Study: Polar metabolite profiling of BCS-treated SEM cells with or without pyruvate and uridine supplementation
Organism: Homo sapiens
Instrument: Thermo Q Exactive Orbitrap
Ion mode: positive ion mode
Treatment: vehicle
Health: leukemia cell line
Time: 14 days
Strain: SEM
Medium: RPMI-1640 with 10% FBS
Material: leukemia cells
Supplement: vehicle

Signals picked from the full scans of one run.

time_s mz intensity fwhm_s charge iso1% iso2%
45 237.195 4.6e5 62 1 14 -
56 183.193 3.8e4 44 - - -
61 199.216 4.1e4 34 - - -
62 182.190 2.5e5 46 - - -
68 211.180 4.4e4 54 - - -
93 146.980 1.0e5 96 - - -
96 179.125 1.4e5 65 - - -
103 884.534 5.8e5 6 - - -
103 339.287 4.8e5 7 - - -
103 387.287 2.3e5 6 - - -
103 909.539 2.2e5 6 - - -
103 862.548 1.2e5 6 - - -
103 194.084 6.4e4 5 - - -
104 885.539 5.5e5 7 1 78 -
104 336.324 4.6e5 18 - - -
104 930.600 2.9e5 6 - - -
104 280.262 2.6e5 6 - - -
104 653.545 2.2e5 7 - - -
104 864.561 1.9e5 6 - - -
104 928.585 1.7e5 6 - - -
104 599.501 1.7e5 6 - - -
104 810.520 1.3e5 6 - - -
106 603.532 5.9e5 10 1 52 -
106 869.364 5.7e5 7 - - -
106 901.337 5.5e5 6 - - -
106 880.580 4.5e5 10 1 52 -
106 90.065 4.2e5 10 - - -
106 87.839 4.2e5 6 - - -
106 932.616 3.2e5 6 - - -
106 865.568 2.1e5 9 - - -
106 87.950 1.9e5 9 - - -
106 651.529 1.6e5 6 - - -
107 691.306 5.9e5 6 - - -
107 86.950 4.7e5 12 - - -
107 83.616 2.8e5 10 - - -
107 85.505 2.6e5 13 - - -
107 721.499 2.4e5 6 - - -
107 443.303 1.9e5 6 - - -
107 285.093 1.8e5 10 - - -
109 85.393 6.0e5 7 - - -
109 702.534 5.0e5 16 - - -
109 672.268 4.3e5 6 - - -
109 820.577 4.1e5 13 - - -
109 884.606 3.9e5 7 - - -
109 758.212 3.6e5 15 - - -
109 87.062 3.6e5 6 - - -
109 92.956 3.5e5 12 - - -
109 648.623 3.5e5 18 - - -
109 823.597 3.2e5 13 - - -
109 866.650 3.2e5 19 - - -
109 429.286 3.0e5 7 - - -
109 888.637 2.7e5 7 - - -
109 90.401 2.1e5 7 - - -
109 85.170 1.9e5 9 - - -
109 80.502 1.8e5 6 - - -
109 82.727 1.7e5 9 - - -
110 87.175 5.6e5 12 - - -
110 690.533 5.4e5 10 - - -
110 89.953 5.2e5 10 - - -
110 84.396 4.7e5 10 - - -
110 354.335 4.5e5 9 - - -
110 738.536 4.3e5 13 - - -
110 92.732 3.9e5 9 - - -
110 82.950 3.9e5 7 - - -
110 90.289 3.5e5 12 - - -
110 89.617 3.4e5 9 - - -
110 722.504 3.2e5 9 - - -
110 505.409 3.1e5 10 - - -
110 826.622 2.9e5 9 - - -
110 82.955 2.7e5 12 - - -
110 85.397 2.0e5 6 - - -
110 93.067 1.8e5 6 - - -
110 190.049 1.7e5 7 - - -
111 87.397 5.5e5 13 - - -
111 870.986 4.8e5 9 - - -
111 776.572 4.7e5 9 - - -
111 462.965 4.7e5 7 - - -
111 842.649 4.3e5 16 - - -
111 406.997 3.7e5 9 - - -
111 81.392 3.5e5 12 - - -
111 728.516 3.5e5 13 - - -
111 422.319 3.0e5 6 - - -
111 728.550 3.0e5 16 - - -
111 338.340 2.9e5 19 - - -
111 90.176 2.9e5 15 - - -
111 764.550 2.7e5 10 - - -
111 449.146 2.5e5 7 - - -
111 86.065 2.4e5 12 - - -
111 477.378 2.3e5 10 - - -
113 421.315 6.0e5 10 - - -
113 78.173 5.5e5 9 - - -
113 742.567 4.8e5 13 - - -
113 279.158 4.8e5 24 - - -
113 502.039 4.5e5 10 - - -
113 84.731 3.7e5 12 - - -
113 81.617 3.3e5 12 - - -
113 313.142 3.3e5 13 - - -
113 890.653 3.1e5 13 - - -
113 305.246 3.1e5 6 - - -
113 78.503 3.1e5 9 - - -
113 664.523 3.0e5 10 - - -
113 740.550 2.9e5 9 - - -
113 692.516 2.8e5 7 - - -
113 88.288 2.8e5 12 - - -
113 87.509 2.5e5 18 - - -
113 371.313 2.4e5 22 - - -
113 87.846 2.2e5 9 - - -
113 83.062 2.2e5 7 - - -
113 283.189 2.1e5 15 - - -
114 388.209 4.9e5 12 - - -
114 387.190 4.8e5 6 - - -
114 368.262 4.6e5 7 - - -
114 449.346 4.3e5 10 - - -
114 733.585 3.5e5 10 - - -
114 415.209 3.2e5 12 - - -
114 308.278 3.1e5 12 - - -
114 803.626 2.9e5 12 - - -
114 293.174 2.9e5 9 - - -
114 759.597 2.7e5 12 - - -
114 812.663 2.6e5 16 - - -
114 81.616 2.6e5 9 - - -
114 299.160 2.4e5 6 - - -
114 549.978 1.9e5 7 - - -
114 678.463 1.8e5 7 - - -
116 689.551 5.5e5 12 - - -
116 294.226 5.2e5 6 - - -
116 306.124 4.8e5 7 - - -
116 530.286 4.6e5 6 - - -
116 205.158 4.1e5 12 - - -
116 243.182 4.0e5 6 - - -
116 277.199 3.6e5 7 - - -
116 269.210 3.2e5 10 - - -
116 729.583 2.5e5 10 - - -
116 292.109 2.0e5 7 - - -
116 251.199 1.9e5 13 - - -
117 384.293 5.9e5 10 - - -
117 106.013 5.6e5 6 - - -
117 787.658 5.1e5 21 - - -
117 260.163 4.5e5 10 - - -
117 310.221 4.1e5 12 - - -
117 78.285 4.0e5 12 - - -
117 354.246 3.9e5 6 - - -
117 233.174 3.6e5 9 - - -
117 424.024 3.5e5 9 - - -
117 195.137 3.1e5 6 - - -
117 303.230 2.8e5 10 - - -
117 439.350 2.0e5 9 - - -
117 269.174 1.6e5 13 - - -
119 501.113 5.3e5 10 - - -
119 279.179 4.9e5 9 - - -
119 101.059 4.5e5 13 - - -
119 278.093 4.4e5 7 - - -
119 717.583 4.2e5 16 - - -
119 732.602 3.6e5 9 - - -
119 319.224 3.5e5 10 - - -
119 296.205 3.5e5 6 - - -
119 225.195 3.2e5 13 - - -
119 290.170 3.0e5 7 - - -
119 359.147 3.0e5 12 - - -
119 181.122 2.4e5 6 - - -
119 256.226 2.2e5 10 - - -
120 191.164 5.3e5 10 - - -
120 326.252 5.0e5 9 - - -
120 167.106 4.8e5 7 - - -
120 235.153 3.9e5 10 - - -
120 175.148 3.6e5 10 - - -
120 330.335 3.5e5 12 - - -
120 255.158 3.5e5 9 - - -
120 508.374 2.6e5 9 - - -
120 269.137 2.5e5 9 - - -
120 366.152 2.3e5 6 - - -
120 185.117 2.0e5 7 - - -
120 541.145 2.0e5 7 - - -
120 272.185 2.0e5 13 - - -
120 137.096 1.7e5 18 - - -
122 193.158 5.6e5 9 - - -
122 117.091 3.7e5 12 - - -
122 348.062 3.7e5 10 - - -
122 315.226 3.6e5 9 - - -
122 165.054 3.5e5 7 - - -
122 370.277 3.0e5 9 - - -
122 243.158 2.1e5 7 - - -
122 109.101 1.5e5 18 - - -
123 207.158 5.3e5 7 - - -
123 482.322 5.0e5 10 - - -
123 378.985 4.3e5 12 - - -
123 241.169 4.0e5 10 - - -
123 123.080 3.9e5 24 - - -
123 487.097 3.6e5 10 - - -
123 91.053 3.2e5 9 - - -
123 972.724 3.1e5 21 1 97 -
123 173.080 3.0e5 9 - - -
123 234.133 2.9e5 9 - - -
123 153.090 2.6e5 9 - - -
123 225.148 2.6e5 10 - - -
123 171.101 1.9e5 7 - - -
123 197.153 1.9e5 13 - - -
123 500.303 1.7e5 7 - - -
123 113.059 1.6e5 6 - - -
123 139.075 1.6e5 22 - - -
